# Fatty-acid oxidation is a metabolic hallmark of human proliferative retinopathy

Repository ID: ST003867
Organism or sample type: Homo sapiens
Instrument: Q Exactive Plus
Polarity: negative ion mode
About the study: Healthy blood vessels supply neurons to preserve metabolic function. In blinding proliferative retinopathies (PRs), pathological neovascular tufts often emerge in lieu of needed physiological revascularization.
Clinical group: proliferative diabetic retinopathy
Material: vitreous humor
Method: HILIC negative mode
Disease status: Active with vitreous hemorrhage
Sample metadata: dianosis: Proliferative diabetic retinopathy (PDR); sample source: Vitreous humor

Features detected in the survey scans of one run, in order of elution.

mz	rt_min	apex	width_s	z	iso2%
263.104	3.96	4.3e5	1	-	-
262.900	3.96	3.9e5	3	-	-
88.040	3.96	3.7e5	2	-	-
288.942	3.96	3.1e5	2	-	-
376.911	3.96	2.3e5	2	-	-
134.895	3.96	1.6e6	2	-	-
205.017	3.96	1.4e6	2	-	-
254.080	3.96	1.3e6	2	-	-
133.051	3.96	1.1e6	3	-	-
258.997	3.96	1.0e6	3	-	-
202.072	3.96	9.6e5	2	-	-
116.035	3.96	7.9e5	4	-	-
322.856	3.96	5.0e5	2	-	-
264.897	3.96	4.0e5	3	-	-
257.819	3.96	3.8e5	2	-	-
320.859	3.96	3.7e5	2	-	-
173.009	3.96	3.7e5	1	-	-
132.996	3.96	3.3e5	2	-	-
371.010	3.96	3.3e5	3	-	-
250.042	3.96	2.8e5	2	-	-
324.853	3.96	2.6e5	3	-	-
204.088	3.96	2.5e5	2	-	-
135.895	3.96	2.4e5	2	-	-
231.099	3.96	2.2e5	2	-	-
504.630	3.96	2.1e5	2	-	-
134.061	3.96	2.1e5	2	-	-
204.942	3.96	8.5e5	3	-	-
71.014	3.96	7.5e5	4	-	-
256.077	3.96	5.7e5	2	-	-
117.056	3.96	5.2e5	4	-	-
303.072	3.96	4.7e5	2	-	-
255.822	3.96	4.1e5	2	-	-
145.014	3.96	3.8e5	2	-	-
125.001	3.96	3.1e5	3	-	-
173.057	3.96	2.9e5	2	-	-
193.018	3.96	2.9e5	2	-	-
142.051	3.96	2.4e5	1	-	-
248.980	3.96	1.4e5	3	-	-
560.593	3.96	1.4e5	4	-	-
222.969	3.96	1.3e5	4	-	-
328.757	3.97	6.8e5	4	-	-
206.939	3.97	5.2e5	3	-	-
324.763	3.97	4.7e5	4	-	-
444.674	3.97	3.6e5	3	-	-
502.632	3.97	2.8e5	1	-	-
388.712	3.97	2.0e5	2	-	-
274.052	3.97	1.3e5	3	-	-
174.017	3.97	1.3e5	5	-	-
442.677	3.97	4.5e5	2	-	-
384.718	3.97	3.3e5	3	-	-
562.590	3.97	2.5e5	2	-	-
326.760	3.98	7.1e5	5	-	-
330.754	3.98	3.4e5	3	-	-
500.636	3.98	3.0e5	2	-	-
446.672	3.98	2.8e5	3	-	-
382.722	3.98	1.9e5	3	-	-
129.019	3.98	7.4e5	2	-	-
386.716	3.98	4.0e5	3	-	-
146.046	3.99	1.5e6	2	-	-
212.839	3.99	9.1e5	12	-	-
272.795	3.99	7.1e5	13	-	-
190.072	3.99	4.0e5	3	-	-
224.012	3.99	2.7e5	3	-	-
185.994	3.99	2.5e5	2	-	-
337.097	3.99	2.2e5	1	-	-
315.002	3.99	2.2e5	2	-	-
666.980	3.99	2.8e5	2	-	-
470.257	3.99	2.7e5	4	-	-
415.074	4.00	2.8e5	3	-	-
214.836	4.00	2.4e5	7	-	-
85.361	4.00	2.1e5	3	-	-
263.846	4.00	2.1e5	3	-	-
83.657	4.00	1.8e5	2	-	-
116.975	4.00	1.2e5	2	-	-
235.028	4.00	1.6e6	3	-	-
82.030	4.00	1.2e6	5	-	-
129.019	4.00	9.1e5	3	-	-
195.033	4.00	8.4e5	5	-	-
143.035	4.00	3.7e5	3	-	-
208.845	4.01	1.7e6	12	-	-
154.881	4.01	1.5e6	11	-	-
111.009	4.01	1.6e5	2	-	-
231.099	4.01	1.5e5	2	-	-
83.014	4.01	3.2e5	1	-	-
145.062	4.01	3.1e5	10	-	-
236.572	4.01	1.9e5	2	-	-
100.040	4.01	1.9e5	1	-	-
206.935	4.01	1.9e5	2	-	-
377.967	4.01	1.6e5	3	-	-
244.762	4.01	1.5e5	1	-	-
147.030	4.02	2.2e5	2	-	-
311.902	4.02	1.6e5	3	-	-
161.046	4.02	1.3e5	3	-	-
318.962	4.02	5.4e5	4	-	-
240.984	4.02	5.3e5	4	-	-
227.968	4.02	4.7e5	4	1	-
306.943	4.02	4.4e5	3	-	-
174.077	4.02	1.7e5	2	-	-
150.023	4.02	1.3e5	4	-	-
310.902	4.03	7.8e5	4	-	-
376.967	4.03	7.3e5	4	-	-
149.991	4.03	2.3e5	3	-	-
309.082	4.03	1.8e5	3	-	-
385.125	4.03	1.6e5	4	-	-
341.001	4.03	8.9e5	3	1	-
286.935	4.03	7.6e5	4	-	-
292.892	4.03	6.8e5	4	-	-
305.945	4.03	6.5e5	4	-	-
293.891	4.03	1.8e5	3	-	-
115.021	4.03	1.7e5	1	-	-
192.998	4.03	1.6e5	2	-	-
251.023	4.03	1.4e5	2	-	-
325.042	4.03	1.3e5	1	-	-
187.073	4.03	1.4e6	5	1	-
140.976	4.03	8.6e5	2	-	-
89.027	4.03	4.8e5	2	-	-
322.957	4.03	2.5e5	2	-	-
378.929	4.03	2.0e5	4	-	-
258.890	4.03	1.7e5	6	-	-
130.981	4.03	1.3e5	2	-	-
256.094	4.03	1.3e5	3	-	-
246.982	4.03	1.3e5	4	-	-
400.934	4.03	1.3e5	2	-	-
128.905	4.04	2.5e5	5	-	-
87.209	4.04	2.1e5	4	-	-
156.878	4.04	2.0e5	8	-	-
311.893	4.04	1.6e5	6	-	-
163.007	4.04	1.4e5	2	-	-
418.978	4.04	1.3e5	3	-	-
70.946	4.04	8.2e5	9	-	-
128.892	4.04	7.9e5	7	-	-
203.890	4.04	3.1e5	7	-	-
370.869	4.04	2.4e5	3	1	-
99.227	4.04	2.0e5	4	-	-
90.896	4.04	1.9e5	4	-	-
248.979	4.04	1.8e5	3	-	-
149.046	4.05	1.5e6	7	-	-
87.973	4.05	7.1e5	5	-	-
195.976	4.05	6.2e5	4	-	-
200.932	4.05	5.8e5	5	-	-
193.979	4.05	5.5e5	4	-	-
89.970	4.05	5.5e5	5	-	-
205.887	4.05	3.5e5	7	-	-
300.040	4.05	3.1e5	7	-	-
253.935	4.05	2.0e5	4	-	-
308.935	4.05	1.9e5	3	-	-
203.067	4.05	1.9e5	5	-	-
210.939	4.05	1.8e5	4	-	-
256.893	4.05	1.6e5	1	-	-
361.939	4.05	1.4e5	3	-	-
142.973	4.05	1.2e6	5	-	-
146.867	4.05	5.1e5	4	-	-
198.935	4.05	5.0e5	6	-	-
125.946	4.05	3.4e5	4	-	-
144.970	4.05	3.3e5	5	-	-
123.949	4.05	3.1e5	5	-	-
130.902	4.05	2.9e5	5	-	-
197.973	4.05	2.8e5	5	-	-
202.929	4.05	2.8e5	5	-	-
106.923	4.05	1.6e5	3	-	-
108.920	4.05	1.5e5	3	-	-
145.931	4.05	1.4e5	3	-	-
255.932	4.05	1.4e5	3	-	-
250.976	4.05	1.2e5	1	-	-
72.943	4.06	7.9e5	9	-	-
246.940	4.06	2.5e5	7	-	-
230.115	4.06	2.3e5	6	-	-
328.923	4.06	1.7e5	4	-	-
251.938	4.06	1.5e5	4	-	-
186.974	4.07	9.3e5	6	-	-
258.921	4.07	3.7e5	6	-	-
74.940	4.07	1.9e5	6	-	-
154.947	4.07	1.6e6	6	-	-
268.901	4.07	4.5e5	6	-	-
314.906	4.07	1.7e5	3	-	-
144.870	4.07	6.1e5	8	-	-
73.029	4.07	2.4e5	4	-	-
212.064	4.07	2.1e5	6	-	-
169.062	4.07	2.0e5	6	-	-
155.947	4.07	1.7e5	2	-	-
168.963	4.07	1.6e5	5	-	-
419.210	4.07	1.3e5	9	-	-
128.892	4.08	8.5e5	1	-	-
174.955	4.08	3.9e5	8	-	-
207.884	4.08	1.9e5	7	-	-
131.890	4.08	1.6e5	7	-	-
250.945	4.08	7.7e5	6	-	-
214.969	4.08	6.6e5	5	-	-
173.958	4.08	5.6e5	6	1	-
312.908	4.08	4.2e5	6	1	-
252.942	4.08	3.7e5	5	-	-
152.996	4.08	1.9e5	4	-	-
336.899	4.08	1.7e5	3	-	-
270.898	4.08	1.7e5	6	-	-
313.891	4.08	1.4e5	4	-	-
156.944	4.08	1.4e5	3	-	-
446.239	4.08	1.3e5	5	-	-
190.924	4.09	5.5e5	6	-	-
146.867	4.09	5.4e5	5	-	-
233.924	4.09	5.2e5	7	-	-
